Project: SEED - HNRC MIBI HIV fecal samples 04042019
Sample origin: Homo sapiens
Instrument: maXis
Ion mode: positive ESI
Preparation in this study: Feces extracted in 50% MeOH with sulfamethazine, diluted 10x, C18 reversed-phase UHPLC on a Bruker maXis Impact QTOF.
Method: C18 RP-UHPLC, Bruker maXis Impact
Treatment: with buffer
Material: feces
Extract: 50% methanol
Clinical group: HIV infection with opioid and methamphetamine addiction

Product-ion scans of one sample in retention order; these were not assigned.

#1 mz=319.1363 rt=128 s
129.103 4
261.130 40
319.137 100

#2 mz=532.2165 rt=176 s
84.080 3
86.094 4
129.105 6
136.078 5
173.130 3
265.085 3
275.091 16
293.082 5
297.113 7
325.113 3
326.109 3
342.109 5
427.133 3
458.119 3
473.145 100
474.148 24
475.147 5
532.219 8

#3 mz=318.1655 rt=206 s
120.084 28
130.063 29
213.103 45
226.072 71
240.089 42
241.095 100
255.114 34
256.098 29

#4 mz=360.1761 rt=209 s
86.097 100
99.047 19
110.072 41
120.082 26
129.104 22
199.181 17
270.191 18
360.173 37

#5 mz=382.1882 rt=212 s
69.035 6
84.082 8
89.062 16
110.072 7
129.102 6
133.085 7
155.078 7
226.099 6
251.082 6
259.116 8
261.128 6
287.144 6
303.135 7
305.157 11
347.168 13
349.187 14
375.198 11
382.188 100

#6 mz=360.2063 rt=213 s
69.035 24
86.098 100
87.046 20
89.062 35
99.046 28
133.088 34
144.078 31
152.056 41
155.072 23
177.113 19
199.177 22
227.146 20

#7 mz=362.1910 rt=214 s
86.098 10
89.060 28
120.079 10
133.085 29
134.091 7
173.077 6
177.112 18
189.041 7
287.144 12
360.183 9
362.190 100

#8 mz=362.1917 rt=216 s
89.058 34
177.109 23
259.153 27
362.190 100

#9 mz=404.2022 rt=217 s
86.098 8
89.060 11
99.046 4
120.080 6
129.053 5
134.092 4
287.144 5
303.141 4
305.158 4
331.168 6
347.168 11
349.181 5
375.200 7
391.194 8
393.209 7
401.193 5
401.693 6
404.202 100

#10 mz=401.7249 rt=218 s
81.074 39
89.062 55
99.044 100
111.047 45
116.072 45
120.080 79
129.054 33
129.102 53
133.085 44
233.071 47
251.077 34
303.140 36
305.157 92
347.176 33
349.184 43
393.213 43

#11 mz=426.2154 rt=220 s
86.098 4
89.060 8
99.046 5
129.104 3
133.087 5
287.147 7
303.142 3
304.144 3
305.156 4
331.164 3
347.168 4
349.181 5
375.197 5
391.188 5
393.211 7
423.209 5
423.704 3
426.215 100

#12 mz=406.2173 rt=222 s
89.060 16
120.082 2
131.070 2
133.086 13
144.078 6
166.090 3
177.111 7
189.045 2
221.139 3
233.069 2
261.102 7
261.138 2
277.092 3
324.076 1
331.177 1
387.180 1
403.713 3
406.217 100

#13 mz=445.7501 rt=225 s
84.086 55
86.097 73
89.061 100
99.044 66
117.092 44
120.081 81
129.100 61
166.087 49
177.112 45
347.168 83
349.190 57
375.203 100
419.219 44
435.216 69
436.222 48

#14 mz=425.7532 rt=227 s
72.082 4
89.060 4
103.041 2
117.070 11
120.082 15
129.070 3
133.086 4
233.164 3
250.159 100
251.161 18
252.168 3
268.169 27
269.172 4
285.196 7
331.217 2
366.253 4
367.256 3
384.266 3

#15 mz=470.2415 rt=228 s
89.060 5
99.045 5
110.072 9
124.077 6
136.077 6
166.088 4
269.089 4
347.170 13
348.173 4
349.194 6
393.209 4
419.221 4
428.231 4
435.218 5
437.246 4
470.242 100

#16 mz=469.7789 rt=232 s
89.061 6
110.071 2
133.087 11
144.077 3
156.076 3
177.113 6
271.143 4
285.161 4
343.165 18
344.173 100
345.174 26
346.180 5
468.249 12

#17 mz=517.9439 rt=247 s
89.060 30
133.085 28
166.090 10
177.114 10
261.129 11
271.143 11
305.158 15
349.185 17
393.213 34
394.212 9
437.237 37
438.238 8
479.250 8
481.261 46
482.268 15
515.938 19
516.273 14
517.940 100

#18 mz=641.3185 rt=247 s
329.151 9
343.164 12
345.144 100
346.150 46
347.158 27
470.232 9
471.238 8
472.246 46
473.250 12
513.215 7
514.219 7
515.226 10
516.234 6
604.332 8
615.313 6
638.307 8
639.300 13
641.319 14

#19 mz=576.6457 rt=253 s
87.043 9
89.061 32
133.086 56
177.111 13
261.133 9
305.155 12
349.181 18
350.191 9
393.211 14
437.236 23
481.263 30
525.291 35
526.296 11
569.311 23
570.323 9
574.643 27
574.967 22
576.643 100

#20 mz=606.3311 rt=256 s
89.061 44
133.086 33
177.113 16
287.150 10
315.135 58
316.139 15
317.151 26
358.177 29
437.235 16
481.262 32
482.229 14
525.290 18
526.285 9
569.318 17
571.320 9
603.983 20
604.325 18
606.328 100

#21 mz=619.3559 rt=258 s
289.945 7
331.954 10
333.950 5
353.956 7
373.179 14
393.971 20
413.977 9
415.973 11
455.988 23
457.988 7
465.224 5
466.232 5
475.993 26
477.987 40
540.007 100
541.008 7
558.016 34
589.300 5

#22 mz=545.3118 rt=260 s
129.101 6
155.118 11
271.144 51
272.150 9
296.148 5
297.160 53
298.166 28
383.095 4
405.202 7
406.211 13
407.218 5
419.222 15
420.227 34
421.234 100
422.240 33
423.246 6
543.284 8
545.311 49

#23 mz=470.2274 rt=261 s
126.093 5
180.102 11
269.129 8
284.133 3
287.141 25
288.143 6
302.140 3
317.152 4
327.137 4
329.149 14
330.134 9
331.139 3
345.145 100
346.147 22
347.159 34
348.169 4
412.222 16
413.224 4

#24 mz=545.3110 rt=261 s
120.080 5
259.208 3
271.144 16
272.151 8
297.160 45
298.171 17
299.174 4
405.203 4
406.216 16
407.215 6
419.220 7
420.227 18
421.237 100
422.242 25
423.247 6
470.185 3
543.264 4
545.311 28

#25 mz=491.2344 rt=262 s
98.006 32
155.028 83
169.078 17
187.092 29
213.070 71
266.130 24
284.143 100
312.140 25
368.134 30
369.144 38
414.341 28

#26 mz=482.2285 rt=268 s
91.054 6
120.084 7
152.070 6
193.096 5
250.159 21
271.145 10
285.128 6
299.140 18
330.156 19
331.164 30
332.168 11
358.153 68
359.160 100
360.164 23
380.339 11
381.334 32
382.342 9
399.346 10

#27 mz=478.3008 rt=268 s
250.160 5
271.144 5
285.127 3
299.138 7
302.160 2
329.156 4
330.158 6
331.165 7
358.154 30
359.159 33
360.164 4
380.333 100
381.335 26
382.340 9
398.342 35
399.346 9
443.320 4
478.297 30

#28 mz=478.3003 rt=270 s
84.082 4
174.137 4
254.162 4
271.143 4
299.139 7
358.150 11
359.160 9
380.333 41
381.334 18
382.347 100
383.351 27
398.339 10
399.342 7
462.376 3
475.232 7
478.294 6

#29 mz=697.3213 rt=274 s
80.948 1
136.076 2
226.121 5
227.127 2
266.156 2
339.159 2
383.182 1
453.208 3
454.206 2
483.236 2
501.235 8
649.293 3
679.305 4
680.324 1
681.314 3
694.311 2
695.307 20
697.323 100

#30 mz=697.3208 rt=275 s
117.071 4
129.103 8
153.106 5
182.083 5
226.121 7
251.159 5
453.198 6
501.234 7
502.232 4
679.299 5
695.311 16
697.318 100

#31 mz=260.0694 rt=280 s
109.045 100
110.048 9
120.014 3
163.016 2
166.969 2
189.992 4
201.019 3
205.028 14
208.009 3
221.998 3
223.038 15
226.016 5
230.023 18
231.025 4
241.049 7
244.024 7
248.035 40
249.037 3

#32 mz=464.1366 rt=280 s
109.046 13
190.059 12
230.054 14
258.049 100
259.052 8
273.060 21
276.059 3
301.055 13
342.081 19
343.084 3
356.071 5
374.083 4
383.113 46
384.115 6
392.093 5
410.104 6

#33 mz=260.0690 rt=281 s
109.045 100
110.048 11
175.048 4
189.991 7
205.027 8
206.032 4
208.002 11
223.038 8
226.014 6
229.051 4
230.023 9
238.050 4
241.051 8
248.032 27
249.041 5

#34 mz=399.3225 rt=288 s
119.084 72
131.081 58
145.105 74
334.277 100
365.282 63

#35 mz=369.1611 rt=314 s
91.054 7
98.006 47
117.069 7
120.082 8
126.038 5
156.048 100
157.050 11
158.045 5
169.096 4
187.090 14
213.069 35
214.069 4
250.159 23
251.160 4
268.167 5
284.142 7
285.193 3
288.090 3

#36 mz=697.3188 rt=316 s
129.101 3
157.081 3
171.100 3
183.059 7
208.107 3
226.120 3
250.159 7
296.142 4
396.190 7
469.212 4
584.318 9
610.288 33
611.293 18
612.299 3
679.311 11
680.341 3
697.322 100

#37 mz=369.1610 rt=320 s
91.055 4
98.006 100
99.010 6
100.002 4
116.017 5
117.069 7
120.081 7
138.037 21
155.028 53
156.048 14
169.079 9
187.089 11
195.060 6
213.070 12
250.159 29
251.163 6
268.170 6
284.143 9

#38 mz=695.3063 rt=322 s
146.093 3
253.163 3
485.247 3
499.221 8
503.263 43
504.265 10
529.238 3
610.285 7
677.286 6
678.310 3
693.300 5
695.304 100

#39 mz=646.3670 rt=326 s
120.080 24
155.118 100
156.121 10
178.087 16
183.113 66
184.117 5
250.159 16
251.162 4
308.165 11
409.228 4
410.217 6
427.237 15
428.233 5
445.247 37
446.251 13
463.257 11
464.259 4
627.347 3

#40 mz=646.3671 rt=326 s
120.082 22
131.086 3
155.118 100
156.121 8
178.087 16
183.113 51
184.116 7
250.159 17
251.161 4
285.196 3
308.164 12
410.214 6
427.238 13
428.231 4
445.248 33
446.253 10
463.256 11
464.264 4

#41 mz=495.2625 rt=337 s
93.072 8
95.087 8
145.100 7
161.134 5
211.150 5
411.198 7
413.261 11
435.248 100
436.253 20
437.271 25
439.274 5
441.299 6
447.237 7
467.262 5
493.315 8

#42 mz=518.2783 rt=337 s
395.223 28
411.222 14
413.236 67
414.244 16
429.231 84
430.232 20
431.247 100
432.252 30
435.249 12
447.241 95
448.245 18
449.258 68
450.260 10
463.287 12
465.253 83
466.259 15
467.268 36
468.269 12

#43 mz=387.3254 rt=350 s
136.921 100
138.917 5
149.133 6
154.931 47
156.926 4
161.130 4
172.943 36
190.953 10
305.108 12
323.121 12
341.127 27
359.141 10

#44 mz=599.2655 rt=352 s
142.938 15
164.917 2
311.126 100
312.131 16
313.125 8
329.138 5
599.264 7

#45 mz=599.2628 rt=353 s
142.938 18
311.127 100
312.128 12
313.126 9
329.137 3
599.263 5

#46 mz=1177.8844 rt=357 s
339.268 6
357.279 100
358.282 26
359.285 3
375.289 18
376.293 5
767.581 3
785.591 13
786.595 7
787.599 2

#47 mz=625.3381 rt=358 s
120.081 2
151.087 33
152.090 4
179.082 100
180.085 10
250.159 4
393.968 2
429.255 2
455.990 2
477.988 5
540.004 10
541.010 2
558.017 3
607.328 3
622.027 79
623.033 23

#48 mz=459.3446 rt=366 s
133.097 4
149.098 4
299.257 14
419.216 33
420.221 5
457.328 13
459.344 100

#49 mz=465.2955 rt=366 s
109.105 7
119.088 8
120.967 10
133.102 6
145.098 5
149.136 4
164.153 5
195.004 13
203.183 5
299.259 41
300.262 11
339.244 8
401.206 16
402.208 6
419.217 100
420.220 31

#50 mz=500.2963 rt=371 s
89.061 5
133.086 7
144.078 1
147.079 2
177.113 2
191.107 2
233.070 1
305.159 1
349.184 2
393.209 2
421.219 1
437.236 3
451.229 1
481.263 3
495.255 2
497.285 2
497.787 2
500.295 100

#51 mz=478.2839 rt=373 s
89.061 8
111.042 2
119.086 2
121.101 2
127.036 3
133.085 7
147.081 4
177.114 3
305.157 2
306.280 3
337.273 18
338.277 4
377.195 3
393.210 3
421.219 2
465.246 3
475.279 3
478.282 100

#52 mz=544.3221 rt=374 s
89.061 5
90.055 32
91.058 1
133.086 5
177.111 2
183.174 5
254.212 2
272.221 47
273.225 7
316.184 2
393.205 1
437.241 1
481.260 3
483.253 1
525.288 3
541.814 2
542.321 1
544.321 100

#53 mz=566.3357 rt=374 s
294.204 100
295.207 19
566.335 18

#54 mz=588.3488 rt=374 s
177.113 3
316.186 100
317.190 18
318.194 3
588.348 53

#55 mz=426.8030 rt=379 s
90.056 41
223.138 11
241.149 20
259.159 16
266.179 73
267.182 10
272.223 15
284.190 94
285.193 17
302.201 62
303.201 11
310.169 77
311.171 15
320.211 12
328.179 100
329.183 17
346.191 17
399.216 9

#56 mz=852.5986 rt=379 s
272.223 2
310.169 10
311.125 3
316.186 100
328.179 15
329.183 2
346.190 4
399.217 6
493.405 2
537.393 4
581.384 70
582.387 23
583.390 5
599.395 3
757.472 6
758.472 3

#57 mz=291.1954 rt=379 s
72.961 9
112.038 22
142.988 9
146.011 7
164.024 14
217.049 8
223.139 27
235.062 7
239.124 7
241.148 23
243.160 12
254.212 12
259.158 34
266.177 66
267.180 17
282.170 9
284.189 100
285.194 17

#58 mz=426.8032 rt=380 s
90.055 53
223.136 8
241.148 14
259.158 10
266.178 71
267.181 16
272.221 10
284.190 85
285.194 21
302.201 63
303.203 8
310.167 71
311.172 16
320.212 11
328.179 100
329.182 23
346.188 15
399.219 12

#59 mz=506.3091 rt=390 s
105.069 5
145.099 5
195.000 6
201.168 5
427.285 6
503.340 10
504.335 11
506.307 100

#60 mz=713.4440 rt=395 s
713.445 100
713.799 1

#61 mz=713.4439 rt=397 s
713.444 100

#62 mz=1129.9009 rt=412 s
149.133 3
163.149 3
169.122 3
177.164 3
191.180 2
195.138 4
209.154 3
223.169 3
237.186 2
245.226 2
249.185 2
263.201 2
323.273 5
341.285 14
342.287 4
359.294 100
360.298 26
361.301 4

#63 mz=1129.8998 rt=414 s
149.133 3
169.122 5
177.166 3
181.121 2
195.136 2
205.190 2
263.203 4
323.270 5
341.285 13
342.294 3
359.294 100
360.298 20
361.304 2
699.568 2
735.601 3

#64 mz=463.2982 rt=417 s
81.071 2
121.065 2
123.117 2
133.100 2
135.116 2
151.076 2
159.079 1
215.086 2
337.166 2
397.240 5
415.248 6
419.249 2
421.270 3
433.261 4
451.273 6
460.266 1
463.302 100

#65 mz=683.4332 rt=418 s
663.456 1
683.434 100

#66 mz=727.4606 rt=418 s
727.319 1
727.459 100

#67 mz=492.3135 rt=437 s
97.068 3
149.135 4
194.026 11
195.027 6
234.059 3
355.262 3
456.299 5
472.347 3
474.303 100
475.305 32
476.308 8
477.302 3

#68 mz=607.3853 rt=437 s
133.085 8
177.112 4
221.141 4
289.157 4
563.866 5
607.384 100

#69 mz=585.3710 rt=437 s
128.955 3
133.089 5
343.219 4
551.411 3
558.014 4
561.333 3
567.409 3
582.365 10
583.394 6
585.370 100

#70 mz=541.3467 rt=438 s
133.084 4
481.366 6
538.342 14
539.294 3
541.345 100

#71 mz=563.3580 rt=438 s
89.060 6
133.083 4
144.080 4
560.402 9
561.388 7
563.356 100

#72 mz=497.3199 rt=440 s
89.059 6
494.313 20
497.318 100

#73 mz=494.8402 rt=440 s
93.071 15
161.133 18
474.304 91
475.312 29
476.294 19
493.315 100

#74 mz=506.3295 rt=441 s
208.042 13
488.319 100
489.323 37
490.320 7
